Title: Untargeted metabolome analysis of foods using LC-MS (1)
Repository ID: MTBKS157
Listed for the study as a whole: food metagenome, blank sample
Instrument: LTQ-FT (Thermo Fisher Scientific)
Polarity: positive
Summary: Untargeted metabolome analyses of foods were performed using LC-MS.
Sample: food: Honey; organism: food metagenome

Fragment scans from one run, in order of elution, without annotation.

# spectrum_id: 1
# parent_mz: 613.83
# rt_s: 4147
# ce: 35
305.239 <36.1>
328.351 <19.3>
340.200 <29.7>
352.330 <38.2>
381.067 <15.4>
386.714 <13.4>
431.913 <58.0>
433.403 <12.1>
434.521 <50.4>
437.156 <43.9>
441.420 <35.6>
484.441 <11.9>
554.226 <25.2>
569.289 <23.7>
572.868 <13.4>
577.394 <100.0>
595.474 <46.4>
596.299 <62.7>

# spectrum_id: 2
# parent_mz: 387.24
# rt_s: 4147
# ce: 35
182.880 <5.9>
191.007 <5.0>
217.090 <20.0>
225.129 <22.2>
235.198 <5.3>
242.856 <13.9>
249.188 <4.0>
257.051 <9.6>
264.987 <9.0>
281.137 <6.5>
282.978 <4.9>
285.015 <9.6>
305.254 <9.3>
328.210 <2.8>
337.393 <10.9>
341.323 <24.9>
346.403 <6.8>
351.025 <55.9>
367.280 <7.4>
368.666 <60.0>
369.321 <100.0>

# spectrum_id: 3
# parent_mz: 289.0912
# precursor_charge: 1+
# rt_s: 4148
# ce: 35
84.971 <2.1>
126.911 <46.4>
139.064 <2.2>
144.995 <10.9>
146.977 <2.3>
172.792 <2.1>
181.004 <4.5>
191.238 <5.2>
197.086 <2.9>
198.976 <5.0>
210.211 <5.3>
211.037 <4.3>
214.913 <3.1>
223.036 <2.2>
234.835 <3.0>
243.048 <6.3>
252.853 <30.8>
261.112 <7.0>
271.114 <100.0>
280.074 <32.7>

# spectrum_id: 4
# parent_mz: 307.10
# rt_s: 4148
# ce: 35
116.991 <5.7>
144.160 <3.6>
145.059 <43.4>
180.955 <4.1>
193.225 <3.5>
200.947 <3.2>
217.075 <4.1>
225.109 <5.1>
229.077 <4.6>
234.796 <10.6>
240.941 <6.4>
242.869 <4.4>
247.161 <12.9>
251.254 <3.4>
259.012 <4.8>
260.971 <4.9>
262.827 <3.1>
265.100 <5.7>
269.065 <5.3>
270.939 <17.6>
277.297 <4.3>
288.984 <100.0>

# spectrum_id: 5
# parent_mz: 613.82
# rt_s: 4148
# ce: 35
234.005 <12.6>
406.133 <55.4>
411.486 <53.7>
413.858 <30.5>
464.068 <28.8>
468.773 <34.1>
503.381 <16.1>
552.627 <19.7>
595.275 <100.0>
596.272 <19.8>

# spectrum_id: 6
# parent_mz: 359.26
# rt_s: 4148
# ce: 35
211.151 <2.0>
235.113 <2.8>
243.216 <2.5>
247.245 <4.0>
251.267 <8.2>
256.318 <3.9>
265.051 <4.1>
269.198 <5.4>
309.960 <3.0>
313.240 <10.5>
314.974 <3.8>
323.214 <9.3>
341.238 <100.0>
342.032 <2.5>

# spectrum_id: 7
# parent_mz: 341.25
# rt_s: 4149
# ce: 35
107.101 <10.8>
108.920 <3.2>
132.872 <3.0>
147.036 <5.6>
156.997 <6.3>
173.211 <3.6>
183.017 <5.5>
211.107 <2.5>
229.001 <2.0>
250.939 <3.5>
285.129 <5.5>
299.239 <6.1>
305.315 <6.5>
307.676 <10.4>
322.753 <14.1>
323.399 <100.0>

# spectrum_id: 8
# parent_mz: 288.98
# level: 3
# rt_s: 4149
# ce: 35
156.544 <6.5>
158.819 <7.4>
168.990 <13.9>
173.124 <8.0>
181.361 <8.3>
187.042 <19.5>
189.094 <4.7>
198.962 <3.7>
201.482 <7.4>
203.009 <4.9>
205.011 <17.2>
211.047 <14.5>
217.100 <8.0>
227.240 <17.3>
229.213 <5.5>
230.969 <7.7>
235.312 <15.1>
243.178 <6.2>
246.321 <6.2>
252.975 <8.0>
261.146 <100.0>
271.318 <33.2>

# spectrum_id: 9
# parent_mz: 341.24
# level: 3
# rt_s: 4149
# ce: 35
143.229 <12.2>
149.203 <19.0>
196.989 <65.5>
245.007 <15.0>
277.299 <12.2>
287.309 <31.8>
299.272 <13.7>
323.336 <100.0>
324.577 <52.7>

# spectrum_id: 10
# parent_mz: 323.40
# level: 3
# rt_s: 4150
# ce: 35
121.138 <5.8>
123.268 <19.3>
151.190 <12.1>
166.974 <9.2>
168.964 <12.1>
182.986 <14.2>
196.958 <33.3>
199.095 <25.7>
209.209 <11.3>
245.432 <19.9>
247.062 <17.6>
269.223 <15.7>
287.304 <13.8>
305.178 <100.0>
314.375 <29.0>

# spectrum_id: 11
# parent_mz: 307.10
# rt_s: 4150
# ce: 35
126.983 <9.3>
145.010 <39.0>
163.054 <3.4>
171.030 <3.3>
174.806 <7.5>
210.922 <4.1>
228.945 <11.1>
236.217 <4.6>
240.981 <8.3>
249.025 <10.1>
252.919 <9.3>
261.075 <12.4>
271.203 <11.8>
279.334 <12.0>
285.140 <2.9>
289.106 <100.0>
298.113 <14.2>

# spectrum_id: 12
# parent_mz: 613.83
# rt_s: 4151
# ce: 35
163.828 <26.0>
402.999 <9.0>
443.002 <29.2>
467.368 <51.4>
493.171 <41.1>
504.979 <24.6>
553.727 <100.0>
586.283 <9.0>
595.567 <10.3>
